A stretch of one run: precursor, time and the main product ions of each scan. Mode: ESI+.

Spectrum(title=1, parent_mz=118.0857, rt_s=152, mz=np.array([77.8769, 118.0861]), ab=np.array([15, 100]))

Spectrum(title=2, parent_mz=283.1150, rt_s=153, mz=np.array([109.0621, 127.0413, 149.0931, 155.0895, 162.0381, 167.0642, 168.1348, 171.1123, 180.9948, 193.1609, 239.1518, 243.1743, 258.0457, 259.0237, 265.2581, 266.0974, 266.1493, 270.2448, 283.1174]), ab=np.array([34, 36, 30, 27, 42, 39, 13, 31, 32, 39, 25, 23, 8, 28, 14, 36, 25, 33, 100]))

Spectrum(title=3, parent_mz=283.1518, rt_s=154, mz=np.array([145.0550, 156.0739, 161.1310, 184.1051, 195.0748, 200.0821, 227.1447, 243.0349, 251.0869, 258.7231, 261.1140, 265.0672, 265.1384, 265.2517, 265.9515, 266.9185]), ab=np.array([46, 62, 51, 41, 15, 22, 27, 42, 100, 71, 42, 14, 43, 44, 38, 43]))

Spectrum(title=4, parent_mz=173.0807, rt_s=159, mz=np.array([90.9046, 109.1223, 119.0119, 119.0878, 127.0770, 150.0096, 153.0218, 156.0764, 168.9866, 173.0769]), ab=np.array([34, 52, 38, 29, 57, 41, 51, 50, 38, 100]))

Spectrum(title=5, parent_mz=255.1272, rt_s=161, mz=np.array([89.0604, 95.0486, 111.0852, 121.0373, 129.0637, 147.0762, 151.1171, 184.0377, 184.0646, 195.0998, 199.0935, 234.0059, 237.1516, 237.1823, 237.2221, 239.1467, 241.8463, 255.1288]), ab=np.array([34, 22, 32, 27, 25, 29, 41, 26, 20, 24, 29, 19, 33, 23, 14, 100, 6, 24]))

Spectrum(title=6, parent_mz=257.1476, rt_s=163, mz=np.array([89.0566, 103.8830, 111.0796, 115.0763, 128.9937, 129.0637, 130.1274, 131.0201, 141.1290, 145.0646, 147.0732, 163.0774, 179.1435, 193.1333, 205.0191, 221.0768, 223.0438, 234.1275, 239.0843, 239.1436, 240.1151, 257.1457]), ab=np.array([43, 16, 100, 59, 15, 55, 26, 19, 71, 38, 41, 49, 43, 52, 55, 35, 46, 57, 43, 55, 23, 86]))

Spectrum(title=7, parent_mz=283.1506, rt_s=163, mz=np.array([84.9955, 142.9795, 150.1411, 161.0982, 165.1274, 179.1036, 181.1580, 190.0789, 246.1564, 246.2344, 249.1189, 254.9511, 259.8916, 261.9950, 265.1514, 267.0387, 283.1541]), ab=np.array([55, 49, 65, 36, 56, 37, 43, 34, 31, 48, 54, 50, 39, 36, 50, 26, 100]))

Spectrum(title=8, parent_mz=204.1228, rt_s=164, mz=np.array([110.0672, 116.9734, 123.0821, 132.1046, 136.0369, 151.0584, 158.1196, 161.7953, 161.9699, 163.0063, 163.0621, 165.0457, 173.0708, 180.0200, 182.0501, 182.0742, 183.0789, 186.1093, 186.1690, 186.9972, 200.9689, 204.1263]), ab=np.array([61, 69, 50, 66, 71, 50, 47, 6, 54, 32, 33, 59, 19, 53, 44, 65, 44, 31, 24, 62, 50, 100]))

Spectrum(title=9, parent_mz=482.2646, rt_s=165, mz=np.array([90.0612, 117.1003, 139.0795, 140.0683, 185.8843, 238.0894, 246.0598, 258.1096, 265.1223, 280.1245, 305.0264, 312.2065, 333.0242, 335.9182, 342.1076, 384.0804, 417.2396, 437.0291, 463.2821, 471.0548, 474.6557, 482.2615]), ab=np.array([18, 25, 14, 22, 25, 18, 16, 33, 18, 17, 14, 16, 11, 15, 32, 12, 8, 20, 18, 20, 15, 100]))

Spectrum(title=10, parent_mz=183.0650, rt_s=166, mz=np.array([95.0486, 97.9690, 98.9683, 99.9457, 113.9645, 117.9797, 118.9642, 125.0572, 137.0567, 140.0495, 141.9586, 153.0511, 155.0705, 155.1094, 159.9672, 160.9703, 172.0524]), ab=np.array([16, 32, 30, 14, 36, 39, 33, 45, 53, 26, 91, 39, 100, 40, 22, 28, 46]))

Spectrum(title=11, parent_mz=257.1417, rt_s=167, mz=np.array([83.0838, 99.0435, 128.0922, 130.0504, 131.9182, 163.0724, 187.0924, 221.1921, 225.1866, 239.1554, 240.1214, 241.1297, 242.1402, 257.1454]), ab=np.array([40, 36, 17, 35, 16, 15, 46, 43, 29, 68, 30, 19, 37, 100]))

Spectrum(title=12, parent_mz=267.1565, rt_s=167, mz=np.array([125.1017, 128.0618, 131.0889, 134.0525, 145.0726, 146.0696, 152.9531, 153.0686, 159.0821, 167.0721, 169.0771, 178.0596, 187.0734, 189.0873, 196.0702, 204.0762, 219.0996, 231.1312, 249.1113, 250.1138, 265.1451, 267.1560]), ab=np.array([8, 9, 9, 9, 9, 8, 8, 8, 8, 8, 9, 8, 13, 11, 8, 12, 8, 9, 100, 25, 10, 53]))

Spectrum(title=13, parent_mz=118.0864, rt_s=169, mz=np.array([117.1460, 117.9582, 118.0575, 118.0865]), ab=np.array([38, 37, 43, 100]))

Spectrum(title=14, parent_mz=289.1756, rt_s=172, mz=np.array([81.9480, 114.0932, 125.0929, 129.0649, 130.0509, 137.0940, 142.1275, 160.1308, 190.1037, 210.9652, 212.1246, 212.9854, 218.1486, 241.0310, 254.1378, 271.1575, 272.1514]), ab=np.array([41, 41, 32, 19, 100, 33, 23, 39, 36, 22, 29, 29, 7, 48, 39, 30, 23]))

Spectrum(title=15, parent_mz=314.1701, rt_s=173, mz=np.array([80.9451, 105.0331, 112.0386, 120.0792, 139.1077, 147.0708, 149.0568, 150.0657, 207.9787, 211.0749, 235.1508, 237.0844, 238.1079, 251.1029, 253.1704, 263.1354, 273.0070, 275.1989, 277.0918, 280.1579, 281.1372, 294.2868]), ab=np.array([29, 100, 40, 44, 53, 37, 40, 52, 30, 45, 44, 40, 45, 40, 34, 38, 37, 35, 35, 33, 48, 40]))

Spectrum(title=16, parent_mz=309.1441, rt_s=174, mz=np.array([112.0827, 121.0374, 135.1134, 165.0687, 169.0468, 170.0453, 208.0016, 209.1586, 211.0720, 221.0709, 223.1389, 239.0905, 273.0398, 286.0515, 290.1105, 291.1355, 307.1097, 309.1471]), ab=np.array([23, 9, 7, 12, 16, 14, 15, 3, 11, 17, 16, 17, 15, 8, 9, 10, 3, 100]))

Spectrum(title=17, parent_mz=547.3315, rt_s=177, mz=np.array([89.0585, 113.0614, 133.0871, 165.0840, 181.0484, 185.9521, 221.1310, 279.1306, 284.1541, 284.9362, 306.1802, 309.1826, 338.9711, 354.9893, 417.1585, 441.2617, 448.0905, 470.1062, 515.4777, 526.9908, 527.4666, 547.3383]), ab=np.array([54, 53, 55, 45, 52, 42, 48, 43, 48, 43, 45, 55, 41, 63, 36, 36, 35, 37, 40, 81, 38, 100]))

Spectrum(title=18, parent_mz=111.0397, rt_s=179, mz=np.array([87.0049, 88.0222, 98.0154, 99.0162, 102.0333, 106.0132, 111.0433]), ab=np.array([47, 46, 19, 100, 40, 27, 29]))

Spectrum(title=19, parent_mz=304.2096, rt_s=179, mz=np.array([109.0642, 113.0614, 113.9594, 123.1174, 127.0817, 128.0854, 141.0936, 155.0697, 158.1146, 162.0230, 172.9819, 220.0641, 228.0594, 231.1319, 245.1407, 246.1377, 248.1722, 252.1623, 264.9087, 276.0833, 285.2780, 304.2126]), ab=np.array([37, 50, 46, 52, 100, 42, 32, 48, 41, 40, 34, 48, 46, 32, 34, 49, 47, 60, 43, 37, 32, 70]))

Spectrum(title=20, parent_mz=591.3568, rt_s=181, mz=np.array([89.0578, 133.0875, 177.1086, 180.0627, 197.0799, 245.0661, 250.9674, 267.1525, 281.1403, 283.1772, 321.1459, 336.9611, 347.1932, 358.0184, 411.0218, 457.9618, 463.0597, 475.1021, 507.0497, 521.3120, 567.0688, 591.3503]), ab=np.array([59, 36, 23, 33, 31, 19, 37, 25, 23, 25, 31, 20, 22, 24, 27, 28, 22, 20, 25, 20, 21, 100]))

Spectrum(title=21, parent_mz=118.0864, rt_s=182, mz=np.array([99.1662, 118.0857]), ab=np.array([3, 100]))

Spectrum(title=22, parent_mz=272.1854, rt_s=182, mz=np.array([83.0204, 111.0803, 114.0953, 115.9994, 125.8433, 129.0931, 181.0163, 181.0618, 194.1237, 211.1269, 213.1120, 221.0769, 221.1094, 237.1028, 251.8689, 253.2685, 255.1639, 272.1890]), ab=np.array([13, 28, 36, 26, 32, 37, 15, 33, 32, 22, 27, 25, 27, 27, 30, 32, 30, 100]))

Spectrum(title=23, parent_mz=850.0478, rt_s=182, mz=np.array([145.8895, 185.9485, 226.9112, 268.0729, 323.1476, 363.1826, 366.0600, 434.0794, 471.0637, 475.0328, 478.6576, 517.2034, 533.1571, 563.9781, 675.9764, 675.9940, 676.0061, 687.6821, 759.5202, 786.2850, 807.9930, 808.0962]), ab=np.array([25, 29, 28, 26, 24, 25, 22, 27, 24, 22, 21, 22, 23, 25, 22, 20, 25, 21, 25, 21, 100, 29]))

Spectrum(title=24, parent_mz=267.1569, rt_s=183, mz=np.array([135.0555, 153.0907, 182.9874, 185.1099, 191.1025, 198.9841, 203.0370, 203.1815, 221.0442, 262.8935, 267.1559]), ab=np.array([11, 9, 11, 4, 7, 7, 4, 8, 9, 10, 100]))

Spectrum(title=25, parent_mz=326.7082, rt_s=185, mz=np.array([89.0567, 111.0895, 120.0724, 125.0906, 155.1020, 167.1055, 177.1137, 206.1165, 221.1383, 248.1098, 267.1591, 283.1037, 293.2136, 295.0649, 301.1262, 307.1620, 311.1643, 318.2066, 318.6961, 325.0695, 325.1695, 325.1918]), ab=np.array([100, 32, 56, 40, 72, 44, 38, 34, 59, 55, 52, 53, 35, 47, 39, 36, 36, 48, 47, 51, 51, 51]))

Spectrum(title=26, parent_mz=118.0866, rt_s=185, mz=np.array([100.0213, 118.0854]), ab=np.array([6, 100]))

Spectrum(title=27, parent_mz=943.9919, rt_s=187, mz=np.array([261.1078, 283.0870, 319.1435, 346.0239, 375.2145, 394.1940, 445.0744, 452.1692, 513.1201, 535.1375, 541.0908, 589.0929, 628.9083, 695.3931, 698.7207, 786.0177, 796.3904, 805.4031, 810.1943, 911.2649, 923.0589, 943.9858]), ab=np.array([13, 17, 17, 14, 14, 15, 14, 16, 13, 19, 15, 19, 15, 21, 15, 15, 14, 15, 20, 18, 21, 100]))

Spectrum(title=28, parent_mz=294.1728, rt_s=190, mz=np.array([78.0490, 83.0277, 121.0965, 122.0236, 123.0513, 162.0231, 164.0105, 169.0590, 205.1273, 226.0526, 231.1683, 241.1544, 247.1337, 257.0951, 260.1321, 262.0691, 275.1692, 276.7114, 277.1479, 279.0642, 292.2340, 294.1738]), ab=np.array([8, 100, 75, 89, 55, 70, 75, 93, 55, 66, 97, 89, 39, 61, 58, 32, 65, 21, 55, 66, 62, 63]))

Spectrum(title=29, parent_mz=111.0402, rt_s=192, mz=np.array([87.0049, 88.0222, 96.0085, 97.0319, 97.9800, 99.0138, 99.0277, 108.0183]), ab=np.array([59, 59, 57, 53, 40, 100, 18, 72]))

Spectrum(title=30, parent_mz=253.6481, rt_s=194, mz=np.array([76.0407, 85.0259, 94.0743, 116.0137, 130.0867, 144.0099, 144.0321, 144.0918, 162.0223, 162.1141, 167.1449, 177.0953, 186.1310, 187.0706, 202.1353, 203.1420, 223.1477, 234.0911, 236.8916, 244.1582, 245.1329, 246.1471]), ab=np.array([37, 32, 30, 61, 37, 58, 34, 47, 100, 32, 38, 28, 32, 28, 30, 47, 48, 37, 27, 30, 28, 29]))

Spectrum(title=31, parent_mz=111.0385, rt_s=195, mz=np.array([87.0031, 99.0158]), ab=np.array([98, 100]))

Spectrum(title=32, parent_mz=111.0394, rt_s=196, mz=np.array([74.9747, 87.0068, 88.0241, 98.4864, 98.5108, 98.5475, 98.6837]), ab=np.array([42, 67, 51, 16, 100, 16, 10]))

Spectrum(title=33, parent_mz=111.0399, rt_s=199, mz=np.array([91.0278, 99.0166, 100.0331, 100.0769, 100.9738]), ab=np.array([64, 100, 62, 21, 61]))

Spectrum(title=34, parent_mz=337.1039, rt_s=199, mz=np.array([107.0473, 113.0951, 120.0791, 125.1016, 144.0201, 161.1410, 205.8852, 237.0230, 242.1246, 292.1488, 301.1673, 319.1360, 319.6654, 320.1205, 321.1671, 335.1777, 337.1074]), ab=np.array([36, 51, 52, 42, 29, 35, 5, 44, 38, 42, 50, 30, 15, 48, 18, 48, 100]))

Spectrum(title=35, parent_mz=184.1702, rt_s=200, mz=np.array([84.9094, 97.9623, 109.0663, 109.1037, 125.0305, 127.1125, 128.1169, 130.9746, 135.0047, 147.1190, 147.9327, 159.9698, 161.9742, 162.0078, 163.1154, 164.9971, 165.0967, 166.9743, 170.8524, 180.0653, 184.1698]), ab=np.array([16, 14, 18, 20, 6, 46, 20, 22, 26, 35, 12, 13, 25, 27, 20, 18, 14, 2, 7, 23, 100]))

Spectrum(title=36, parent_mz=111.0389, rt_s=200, mz=np.array([87.0012, 88.0352, 97.0299]), ab=np.array([37, 31, 100]))

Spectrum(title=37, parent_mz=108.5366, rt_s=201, mz=np.array([87.7240, 89.5055, 90.9520, 97.5163, 98.5099, 100.1426, 100.5189]), ab=np.array([62, 48, 39, 59, 100, 26, 39]))

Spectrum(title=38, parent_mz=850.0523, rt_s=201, mz=np.array([288.9130, 309.2165, 328.2095, 328.9698, 331.1223, 436.1153, 459.1451, 478.8226, 544.8751, 567.2770, 583.9725, 584.1332, 608.9625, 673.0593, 675.9731, 694.0121, 697.1866, 712.2584, 808.0007, 809.9993, 825.2752, 850.0443]), ab=np.array([25, 28, 23, 34, 33, 35, 23, 24, 33, 25, 34, 26, 25, 39, 54, 29, 29, 32, 100, 27, 26, 60]))

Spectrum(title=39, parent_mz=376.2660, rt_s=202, mz=np.array([85.0230, 95.0816, 107.0864, 114.0379, 137.1312, 149.0567, 151.1391, 157.1113, 184.9720, 199.1048, 212.0984, 239.1334, 246.9961, 257.1555, 273.0758, 296.9048, 309.1370, 313.0641, 318.8841, 349.6906, 374.2560, 376.2691]), ab=np.array([37, 46, 49, 41, 33, 41, 35, 18, 52, 18, 30, 45, 33, 40, 40, 44, 33, 59, 54, 41, 38, 100]))

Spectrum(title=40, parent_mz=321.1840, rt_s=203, mz=np.array([80.9451, 116.0176, 117.0143, 144.0107, 149.1004, 162.0213, 163.0241, 167.1029, 174.1317, 195.0999, 205.1216, 219.0891, 220.9379, 231.1712, 252.9364, 271.3278, 302.1239, 304.1536, 305.1758, 321.1851]), ab=np.array([22, 26, 8, 46, 12, 100, 26, 30, 21, 32, 20, 28, 27, 25, 35, 25, 36, 95, 6, 39]))

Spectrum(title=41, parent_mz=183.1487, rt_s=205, mz=np.array([97.9682, 106.9261, 113.9637, 123.0424, 123.9615, 139.1148, 141.9580, 147.1094, 153.0539, 156.1401, 159.9683, 162.0459, 164.9385, 165.0151, 165.1300, 165.8000, 166.0458, 176.9711, 177.9774, 183.1524]), ab=np.array([24, 22, 37, 64, 4, 40, 78, 29, 20, 43, 66, 25, 10, 20, 7, 11, 11, 43, 38, 100]))

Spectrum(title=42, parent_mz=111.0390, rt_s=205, mz=np.array([79.0197, 87.0068, 88.0204, 99.0099]), ab=np.array([66, 100, 36, 77]))

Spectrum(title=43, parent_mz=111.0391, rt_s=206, mz=np.array([88.0222, 97.9328, 99.0158, 108.0163]), ab=np.array([100, 55, 88, 59]))

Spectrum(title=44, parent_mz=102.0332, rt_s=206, mz=np.array([86.3572, 87.7743, 97.0312, 99.5268]), ab=np.array([100, 75, 93, 96]))

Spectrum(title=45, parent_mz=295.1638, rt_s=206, mz=np.array([91.0525, 116.0175, 144.0083, 147.0829, 154.0910, 158.9632, 162.0213, 164.9206, 165.8742, 179.0456, 199.0768, 235.9196, 237.0109, 248.9433, 255.0845, 259.1454, 260.1578, 272.1863, 278.1418, 278.8882, 283.9606, 287.1721]), ab=np.array([34, 43, 21, 28, 9, 37, 100, 33, 43, 46, 26, 44, 35, 27, 35, 20, 43, 37, 20, 19, 39, 30]))

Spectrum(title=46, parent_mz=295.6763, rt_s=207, mz=np.array([83.0845, 85.0272, 118.0078, 124.9906, 144.0102, 162.0200, 164.0359, 164.9308, 177.1297, 179.0492, 181.0511, 181.0725, 185.1073, 198.1494, 223.1299, 241.1464, 252.1971, 254.9575, 260.1667, 276.2089, 279.1406, 293.9254]), ab=np.array([29, 100, 34, 30, 28, 83, 45, 31, 36, 57, 35, 36, 27, 31, 36, 44, 44, 29, 31, 36, 28, 34]))

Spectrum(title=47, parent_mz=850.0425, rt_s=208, mz=np.array([227.9034, 274.1051, 275.0735, 303.0818, 329.2404, 482.9904, 492.9367, 502.0173, 535.0912, 563.9583, 617.1975, 675.9753, 676.0903, 680.0608, 705.1301, 713.0919, 750.1750, 799.3268, 804.2635, 807.9980, 809.0288, 813.6947]), ab=np.array([27, 36, 25, 41, 28, 36, 25, 29, 26, 28, 31, 46, 27, 27, 27, 27, 30, 29, 29, 100, 31, 26]))

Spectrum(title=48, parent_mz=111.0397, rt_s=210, mz=np.array([79.0197, 87.0024, 88.0219, 89.8859, 90.0707, 96.0124, 97.0240, 97.1239, 99.0139, 108.8671, 109.0206, 109.0393]), ab=np.array([47, 100, 49, 25, 32, 38, 25, 21, 97, 12, 51, 45]))

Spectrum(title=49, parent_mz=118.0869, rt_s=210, mz=np.array([79.8293, 118.0861]), ab=np.array([22, 100]))

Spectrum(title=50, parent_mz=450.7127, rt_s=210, mz=np.array([95.0816, 97.0652, 113.0952, 121.0403, 127.0123, 139.0525, 140.0612, 161.0200, 171.0559, 179.1063, 184.0732, 207.0994, 217.0781, 276.8634, 337.9580, 352.9397, 356.0275, 381.2261, 390.6849, 412.0945, 431.2344, 450.7136]), ab=np.array([22, 28, 23, 31, 23, 22, 26, 28, 27, 36, 100, 21, 29, 26, 23, 26, 30, 22, 23, 26, 23, 82]))

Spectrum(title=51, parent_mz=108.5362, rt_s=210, mz=np.array([90.9501, 98.5141]), ab=np.array([23, 100]))

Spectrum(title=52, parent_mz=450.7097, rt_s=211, mz=np.array([135.0047, 140.0706, 145.0622, 162.0685, 187.1059, 203.1220, 211.0747, 227.0398, 239.1457, 283.1269, 292.1183, 311.2201, 355.1989, 367.0379, 381.1095, 392.1754, 393.2194, 397.0010, 399.1865, 413.2655, 441.6959, 450.7070]), ab=np.array([53, 38, 51, 50, 49, 41, 54, 51, 26, 41, 63, 36, 44, 55, 25, 43, 31, 50, 40, 35, 47, 100]))

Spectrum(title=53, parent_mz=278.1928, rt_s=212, mz=np.array([149.0251, 177.0900, 194.0765, 211.0776, 223.1061, 225.0910, 233.1308, 238.9490, 243.1341, 243.1558, 254.9574, 258.2629, 258.7935, 268.1313]), ab=np.array([11, 49, 54, 51, 34, 100, 44, 53, 24, 45, 25, 23, 17, 60]))

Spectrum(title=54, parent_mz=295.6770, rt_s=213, mz=np.array([76.0250, 83.0820, 83.0947, 85.0285, 95.0842, 98.9723, 101.0997, 117.0724, 118.0142, 144.0119, 149.1004, 162.0214, 163.0266, 163.1184, 173.0996, 179.0477, 196.0728, 205.1415, 214.1008, 258.1666, 277.1446, 287.1821]), ab=np.array([37, 30, 30, 28, 49, 26, 30, 30, 31, 38, 27, 100, 28, 44, 33, 42, 28, 28, 26, 29, 40, 27]))

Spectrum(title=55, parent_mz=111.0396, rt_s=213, mz=np.array([96.0085, 99.0144, 100.0332, 109.0331, 111.0370]), ab=np.array([100, 88, 59, 98, 91]))

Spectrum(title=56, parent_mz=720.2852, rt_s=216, mz=np.array([181.0508, 181.0832, 182.0529, 199.0656, 243.0661, 248.9183, 253.1199, 302.0653, 322.9619, 324.8581, 331.1503, 335.1864, 343.1020, 345.1886, 361.1625, 387.1802, 430.1909, 447.2032, 501.1805, 524.0300, 622.8755, 625.3587]), ab=np.array([100, 48, 31, 23, 26, 33, 25, 25, 29, 29, 54, 23, 40, 26, 24, 24, 22, 27, 25, 24, 22, 23]))

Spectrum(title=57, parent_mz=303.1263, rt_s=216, mz=np.array([113.0614, 117.0531, 119.8593, 128.1035, 132.9661, 133.0532, 137.0622, 138.0640, 147.0540, 151.0756, 175.1142, 253.1230, 265.0804, 272.0979, 273.1220, 276.9926, 281.0571, 285.0471, 285.2686, 301.0986]), ab=np.array([36, 17, 4, 12, 15, 19, 100, 13, 13, 23, 21, 13, 16, 11, 22, 7, 12, 13, 15, 8]))

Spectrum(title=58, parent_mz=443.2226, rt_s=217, mz=np.array([121.1030, 122.0938, 144.0082, 168.0962, 190.0652, 200.0906, 203.0597, 226.0854, 291.2051, 307.1410, 312.0976, 322.9403, 328.3824, 328.8437, 329.1164, 330.1118, 331.2055, 335.8745, 407.2982, 412.2681, 441.1990, 443.2225]), ab=np.array([41, 44, 35, 33, 36, 37, 32, 33, 31, 34, 37, 30, 31, 54, 100, 34, 37, 42, 37, 37, 34, 74]))

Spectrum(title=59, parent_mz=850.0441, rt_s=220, mz=np.array([242.9574, 256.0886, 285.1072, 301.9372, 307.1618, 342.9390, 431.9529, 453.2812, 543.9565, 576.9101, 603.0018, 609.8358, 610.2827, 618.8626, 624.2251, 629.1868, 675.9762, 691.7643, 791.0801, 807.9985, 808.2086, 850.0538]), ab=np.array([29, 34, 38, 37, 30, 27, 33, 36, 64, 34, 33, 33, 32, 27, 36, 32, 36, 29, 33, 100, 37, 29]))

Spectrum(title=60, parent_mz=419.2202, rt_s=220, mz=np.array([109.0663, 121.0592, 123.0793, 141.1006, 149.0217, 162.0203, 179.0475, 180.0487, 260.1576, 270.0553, 301.2225, 307.1653, 334.0915, 335.9909, 341.2072, 347.1523, 371.1396, 375.2219, 376.9799, 380.2174, 400.2118, 419.2263]), ab=np.array([37, 35, 36, 57, 40, 62, 100, 35, 44, 48, 32, 32, 31, 40, 34, 42, 38, 35, 28, 35, 45, 74]))

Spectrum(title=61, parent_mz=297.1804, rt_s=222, mz=np.array([84.9588, 123.0909, 129.0682, 130.0480, 151.1097, 177.0027, 234.1427, 239.0873, 239.2410, 246.9211, 249.0436, 275.2515, 279.1770, 295.1872, 297.1789]), ab=np.array([34, 46, 100, 39, 37, 30, 27, 30, 37, 31, 25, 27, 43, 46, 45]))

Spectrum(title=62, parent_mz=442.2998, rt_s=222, mz=np.array([103.0730, 111.0475, 113.0952, 129.0976, 161.1007, 177.1085, 179.1036, 191.1300, 201.0787, 231.1107, 247.1742, 253.1576, 305.2173, 317.1150, 329.1167, 331.1329, 332.1286, 397.0089, 409.1175, 423.1360, 440.2724, 442.3012]), ab=np.array([36, 27, 45, 29, 35, 35, 34, 33, 32, 33, 31, 35, 29, 32, 52, 43, 27, 27, 28, 32, 38, 100]))

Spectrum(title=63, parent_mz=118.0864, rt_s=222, mz=np.array([116.9670, 117.0702, 118.0488, 118.0854]), ab=np.array([15, 5, 14, 100]))

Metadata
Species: Homo sapiens
MS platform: maXis
Clinical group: healthy
Time: week 1.5
Treatment: no beauty products
Method: C18 positive ESI, maXis Q-TOF
Material: skin swab, Armpit
Project: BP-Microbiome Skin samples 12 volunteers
